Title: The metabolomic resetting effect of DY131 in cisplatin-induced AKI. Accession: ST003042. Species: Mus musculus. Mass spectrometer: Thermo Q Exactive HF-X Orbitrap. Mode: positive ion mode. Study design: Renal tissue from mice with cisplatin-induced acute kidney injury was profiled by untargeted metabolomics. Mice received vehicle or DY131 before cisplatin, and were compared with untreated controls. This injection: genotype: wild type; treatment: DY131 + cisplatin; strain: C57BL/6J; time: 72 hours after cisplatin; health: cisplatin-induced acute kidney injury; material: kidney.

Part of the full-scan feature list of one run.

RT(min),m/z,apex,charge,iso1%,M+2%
8.46,550.0,1.2e5,-,-,-
8.46,508.0,5.3e4,-,-,-
8.46,139.1,4.9e4,-,-,-
8.46,317.0,3.4e4,-,-,-
8.48,74.1,3.6e4,-,-,-
8.48,324.2,3.3e4,-,-,-
8.48,173.1,3.2e4,-,-,-
8.48,414.2,2.6e4,-,-,-
8.48,107.1,2.4e4,-,-,-
8.49,256.1,2.4e5,-,-,-
8.49,254.0,6.5e4,-,-,-
8.49,348.1,4.4e4,-,-,-
8.49,284.2,3.0e4,-,-,-
8.49,325.0,1.9e4,-,-,-
8.49,353.2,1.8e4,-,-,-
8.49,334.1,1.4e4,-,-,-
8.51,425.0,8.1e4,1,16,-
8.51,695.0,7.4e4,-,-,-
8.51,694.7,7.4e4,-,-,-
8.51,428.0,4.9e4,-,-,-
8.51,139.1,4.6e4,-,-,-
8.51,260.0,2.4e4,-,-,-
8.51,322.2,2.0e4,-,-,-
8.52,223.1,5.5e4,-,-,-
8.52,316.2,5.1e4,-,-,-
8.52,150.1,4.3e4,-,-,-
8.52,368.1,1.4e4,-,-,-
8.52,81.0,1.1e4,-,-,-
8.54,379.0,5.8e4,-,-,-
8.54,195.1,4.8e4,-,-,-
8.54,209.2,4.8e4,-,-,-
8.54,423.1,2.2e4,-,-,-
8.57,80.0,3.4e4,-,-,-
8.57,151.1,2.7e4,-,-,-
8.59,619.3,3.1e4,-,-,-
8.59,322.2,1.7e4,-,-,-
8.60,566.0,1.2e5,-,-,-
8.60,458.0,3.0e4,-,-,-
8.60,215.1,9.9e3,-,-,-
8.62,474.8,5.3e4,-,-,-
8.62,394.1,4.0e4,-,-,-
8.62,200.1,2.4e4,-,-,-
8.62,361.1,2.1e4,-,-,-
8.62,198.1,1.6e4,-,-,-
8.62,298.0,1.3e4,-,-,-
8.62,366.1,9.4e3,-,-,-
8.63,363.1,3.0e4,-,-,-
8.65,143.1,1.0e5,-,-,-
8.65,259.2,4.2e4,-,-,-
8.65,74.1,3.7e4,-,-,-
8.65,262.9,1.8e4,-,-,-
8.65,193.1,8.4e3,-,-,-
8.67,326.2,2.4e4,-,-,-
8.67,442.7,2.1e4,-,-,-
8.67,277.1,2.1e4,-,-,-
8.67,284.2,1.9e4,-,-,-
8.67,311.2,1.3e4,-,-,-
8.68,189.1,1.3e5,-,-,-
8.68,214.1,9.6e3,-,-,-
8.70,375.2,1.3e5,-,-,-
8.70,285.1,1.0e5,-,-,-
8.70,188.1,6.3e4,-,-,-
8.70,133.1,5.1e4,-,-,-
8.70,219.0,4.9e4,-,-,-
8.70,221.1,1.4e4,-,-,-
8.71,288.2,1.7e5,-,-,-
8.71,205.2,1.2e5,-,-,-
8.71,1036.8,5.7e4,-,-,-
8.71,255.1,2.2e4,-,-,-
8.73,948.5,1.6e5,-,-,-
8.73,948.7,1.6e5,-,-,-
8.73,948.2,1.5e5,1,52,-
8.73,948.0,9.6e4,1,83,-
8.73,265.1,9.9e3,-,-,-
8.74,179.0,1.1e4,-,-,-
8.76,200.1,4.1e4,-,-,-
8.76,275.9,1.2e4,-,-,-
8.78,484.3,2.3e5,1,23,-
8.78,673.3,3.5e4,-,-,-
8.78,673.8,3.1e4,-,-,-
8.78,382.2,2.1e4,-,-,-
8.78,253.2,1.5e4,-,-,-
8.78,302.9,1.4e4,-,-,-
8.78,292.2,1.2e4,-,-,-
8.79,664.8,1.7e5,1,35,-
8.79,665.3,1.4e5,-,-,-
8.79,381.7,4.3e4,-,-,-
8.79,210.2,2.4e4,-,-,-
8.81,80.0,3.9e4,-,-,-
8.81,323.2,2.6e4,-,-,-
8.81,294.2,1.9e4,-,-,-
8.81,183.1,1.6e4,-,-,-
8.82,158.1,1.3e5,-,-,-
8.82,153.1,8.0e4,-,-,-
8.82,237.2,7.7e4,-,-,-
8.82,197.1,7.3e4,-,-,-
8.82,244.2,4.2e4,-,-,-
8.82,202.1,2.4e4,-,-,-
8.82,179.1,1.8e4,-,-,-
8.82,221.1,1.6e4,-,-,-
